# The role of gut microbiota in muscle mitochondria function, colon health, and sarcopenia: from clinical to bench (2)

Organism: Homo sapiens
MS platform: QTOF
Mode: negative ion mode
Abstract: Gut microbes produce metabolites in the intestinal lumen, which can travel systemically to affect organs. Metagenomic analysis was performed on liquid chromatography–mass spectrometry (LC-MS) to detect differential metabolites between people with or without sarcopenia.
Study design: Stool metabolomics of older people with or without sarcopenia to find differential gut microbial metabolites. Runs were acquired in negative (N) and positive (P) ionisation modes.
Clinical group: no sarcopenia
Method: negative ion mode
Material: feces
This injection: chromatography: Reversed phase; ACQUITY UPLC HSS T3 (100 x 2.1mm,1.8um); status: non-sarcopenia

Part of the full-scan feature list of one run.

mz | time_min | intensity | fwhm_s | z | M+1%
129.092 | 4.43 | 4.0e2 | 2 | - | -
541.216 | 4.43 | 3.8e2 | 2 | - | -
233.139 | 4.43 | 3.7e2 | 15 | - | -
78.959 | 4.43 | 2.8e2 | 5 | - | -
603.207 | 4.43 | 2.8e2 | 2 | - | -
243.124 | 4.44 | 4.0e2 | 18 | - | -
392.098 | 4.45 | 9.4e2 | 3 | - | -
337.175 | 4.45 | 6.9e2 | 3 | - | -
365.079 | 4.45 | 4.7e2 | 3 | - | -
305.150 | 4.45 | 4.6e2 | 4 | - | -
359.077 | 4.45 | 4.2e2 | 4 | - | -
258.819 | 4.45 | 4.1e2 | 15 | - | -
607.312 | 4.45 | 3.1e2 | 8 | - | -
254.949 | 4.45 | 3.1e2 | 3 | - | -
482.285 | 4.45 | 3.0e2 | 2 | - | -
427.070 | 4.46 | 6.1e2 | 2 | - | -
261.161 | 4.46 | 5.3e2 | 3 | - | -
351.084 | 4.46 | 4.9e2 | 3 | - | -
481.243 | 4.47 | 1.2e3 | 3 | 1 | 25
225.927 | 4.47 | 1.0e3 | 36 | - | -
283.967 | 4.47 | 6.0e2 | 16 | - | -
363.941 | 4.47 | 3.0e2 | 5 | - | -
199.097 | 4.47 | 3.0e2 | 5 | - | -
220.115 | 4.48 | 8.0e2 | 3 | - | -
203.129 | 4.48 | 7.7e2 | 2 | - | -
193.816 | 4.48 | 5.2e2 | 104 | - | -
262.070 | 4.48 | 4.3e2 | 4 | - | -
531.221 | 4.48 | 3.7e2 | 2 | - | -
117.929 | 4.48 | 2.5e2 | 5 | - | -
229.108 | 4.49 | 1.0e3 | 3 | - | -
447.204 | 4.49 | 7.1e2 | 2 | - | -
146.058 | 4.49 | 5.7e2 | 2 | - | -
185.118 | 4.49 | 5.2e2 | 4 | - | -
349.176 | 4.49 | 5.1e2 | 9 | - | -
1036.992 | 4.49 | 4.0e2 | 35 | - | -
280.124 | 4.50 | 6.8e2 | 3 | - | -
144.045 | 4.51 | 9.8e2 | 3 | - | -
203.832 | 4.51 | 6.0e2 | 37 | - | -
243.897 | 4.51 | 4.8e2 | 10 | - | -
119.947 | 4.51 | 4.2e2 | 24 | - | -
